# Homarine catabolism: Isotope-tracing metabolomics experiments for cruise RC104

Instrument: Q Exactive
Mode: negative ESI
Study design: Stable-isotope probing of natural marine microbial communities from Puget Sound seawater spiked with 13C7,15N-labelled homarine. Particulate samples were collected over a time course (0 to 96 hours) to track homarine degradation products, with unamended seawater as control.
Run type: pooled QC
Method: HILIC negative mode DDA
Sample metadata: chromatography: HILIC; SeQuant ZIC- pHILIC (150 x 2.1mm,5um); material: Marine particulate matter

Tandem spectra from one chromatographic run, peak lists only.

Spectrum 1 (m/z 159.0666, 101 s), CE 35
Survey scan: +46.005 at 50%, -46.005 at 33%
# mz,Intensity
61.987,0.10
65.013,0.44
74.993,0.18
78.918,1.00
90.009,0.07
93.000,0.09
93.053,0.18
99.004,0.26
106.040,0.35
113.096,0.13
115.075,0.16
118.040,0.26
118.941,0.21
119.010,0.33
119.048,0.11
132.056,0.45
139.016,0.23
159.067,0.56

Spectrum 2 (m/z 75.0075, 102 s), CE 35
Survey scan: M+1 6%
# mz,Intensity
50.993,0.04
52.115,0.03
55.391,0.04
56.376,0.04
58.958,0.03
59.966,0.25
61.075,0.04
68.998,0.04
69.055,0.04
72.853,0.04
75.008,1.00

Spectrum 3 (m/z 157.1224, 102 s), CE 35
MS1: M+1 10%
# mz,Intensity
65.013,0.01
78.972,0.01
79.980,0.02
90.970,0.11
92.049,0.08
93.053,0.17
115.029,0.01
116.928,0.02
130.040,0.05
157.123,1.00

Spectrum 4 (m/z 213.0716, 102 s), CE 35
# mz,Intensity
63.961,0.46
64.969,1.00
65.968,0.07
66.965,0.05
92.049,0.13
93.053,0.17
136.043,0.12
137.046,0.08
141.001,0.16
142.004,0.22
146.097,0.05
147.100,0.35
148.112,0.08
149.116,0.59
156.012,0.08
157.015,0.10

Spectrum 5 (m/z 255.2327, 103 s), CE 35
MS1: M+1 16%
# mz,Intensity
216.216,0.01
255.233,1.00

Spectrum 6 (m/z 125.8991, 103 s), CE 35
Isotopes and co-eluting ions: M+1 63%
# mz,Intensity
57.198,0.03
62.043,0.03
75.273,0.03
78.622,0.03
78.655,0.03
115.396,0.03
125.899,1.00

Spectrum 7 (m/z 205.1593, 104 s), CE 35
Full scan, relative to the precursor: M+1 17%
# mz,Intensity
56.995,0.05
59.984,0.01
72.968,0.01
79.956,0.02
96.959,0.02
97.028,0.01
161.023,0.01
161.060,0.02
161.096,0.01
166.054,0.03
189.128,0.01
205.159,1.00

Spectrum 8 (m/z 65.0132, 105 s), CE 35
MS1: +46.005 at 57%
# mz,Intensity
58.073,0.01
62.077,0.01
65.013,1.00

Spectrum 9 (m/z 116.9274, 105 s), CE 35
# mz,Intensity
99.925,0.19
116.927,1.00

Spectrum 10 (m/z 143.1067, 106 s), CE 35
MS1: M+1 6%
# mz,Intensity
99.925,0.47
143.107,1.00

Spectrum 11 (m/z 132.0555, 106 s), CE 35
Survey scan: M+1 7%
# mz,Intensity
51.039,0.05
64.018,0.07
65.013,0.15
67.029,0.62
73.992,0.05
77.013,0.11
81.045,0.19
91.029,1.00
93.000,0.10
98.883,0.05
105.045,0.34
132.056,0.90

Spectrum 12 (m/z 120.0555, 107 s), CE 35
# mz,Intensity
65.013,0.03
65.997,0.02
79.029,0.05
96.076,0.02
120.056,1.00

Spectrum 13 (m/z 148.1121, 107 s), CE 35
# mz,Intensity
65.013,0.23
72.042,0.14
77.946,0.12
92.049,0.46
106.040,0.26
146.097,0.64
148.112,1.00

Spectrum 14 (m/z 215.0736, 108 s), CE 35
# mz,Intensity
65.957,0.11
66.965,0.23
92.049,0.02
93.053,0.04
105.055,0.03
109.028,0.02
125.096,0.01
138.038,0.02
139.042,0.02
142.996,0.03
144.000,0.05
144.008,0.06
147.100,0.08
149.116,0.12
158.008,0.01
159.011,0.02
215.074,1.00

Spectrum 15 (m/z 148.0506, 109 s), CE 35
# mz,Intensity
61.941,0.16
65.013,0.25
72.025,0.16
82.040,0.21
90.032,0.18
92.049,0.57
106.040,0.39
127.982,0.17
146.097,0.59
148.051,1.00

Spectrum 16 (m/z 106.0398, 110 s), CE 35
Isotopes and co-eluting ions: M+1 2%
# mz,Intensity
64.018,0.10
65.013,0.15
106.040,1.00

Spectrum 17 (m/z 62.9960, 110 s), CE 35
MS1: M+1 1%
# mz,Intensity
60.992,0.01
62.996,1.00

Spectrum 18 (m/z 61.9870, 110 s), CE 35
# mz,Intensity
60.992,0.01
61.987,1.00
61.995,0.66

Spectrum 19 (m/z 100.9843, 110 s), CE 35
# mz,Intensity
56.995,0.97
58.029,0.56
60.952,0.30
60.992,1.00
69.010,0.29
74.906,0.28
96.072,0.36

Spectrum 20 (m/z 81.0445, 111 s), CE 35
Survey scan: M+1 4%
# mz,Intensity
64.018,0.06
65.013,0.19
81.045,1.00

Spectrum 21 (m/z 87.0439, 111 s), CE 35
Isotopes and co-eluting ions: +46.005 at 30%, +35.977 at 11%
# mz,Intensity
75.028,0.03
82.095,0.03
87.044,1.00

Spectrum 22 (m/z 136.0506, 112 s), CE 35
# mz,Intensity
63.961,0.31
65.013,0.34
65.997,0.47
67.029,0.43
67.049,0.25
93.033,0.28
96.032,0.53
106.040,0.36
109.040,0.41
118.040,0.78
136.051,1.00

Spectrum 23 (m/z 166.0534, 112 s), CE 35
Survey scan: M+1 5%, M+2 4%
# mz,Intensity
79.956,0.47
80.964,0.04
166.054,1.00

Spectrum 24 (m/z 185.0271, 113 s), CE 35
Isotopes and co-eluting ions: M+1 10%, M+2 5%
# mz,Intensity
79.956,0.06
113.020,0.01
121.065,0.06
141.091,0.01
170.004,0.07
185.027,1.00

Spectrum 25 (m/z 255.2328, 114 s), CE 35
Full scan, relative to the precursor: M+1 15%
# mz,Intensity
216.212,0.01
255.233,1.00

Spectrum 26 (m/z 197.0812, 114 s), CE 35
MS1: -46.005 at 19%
# mz,Intensity
153.091,1.00
197.082,0.67

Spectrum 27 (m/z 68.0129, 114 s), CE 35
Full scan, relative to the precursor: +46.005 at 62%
# mz,Intensity
50.002,0.38
50.335,0.02
54.072,0.02
60.968,0.02
61.029,0.02
63.481,0.02
65.997,0.03
66.050,0.02
66.088,0.02
68.013,1.00

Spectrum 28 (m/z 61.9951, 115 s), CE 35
# mz,Intensity
60.992,0.01
61.987,1.00
61.995,0.66

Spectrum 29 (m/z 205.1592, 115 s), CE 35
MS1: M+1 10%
# mz,Intensity
56.995,0.05
59.984,0.01
79.956,0.01
161.024,0.01
161.060,0.01
161.097,0.01
166.054,0.03
189.128,0.01
205.159,1.00

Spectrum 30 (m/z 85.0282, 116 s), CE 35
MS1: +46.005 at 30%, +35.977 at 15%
# mz,Intensity
61.017,0.07
68.955,0.13
85.028,1.00
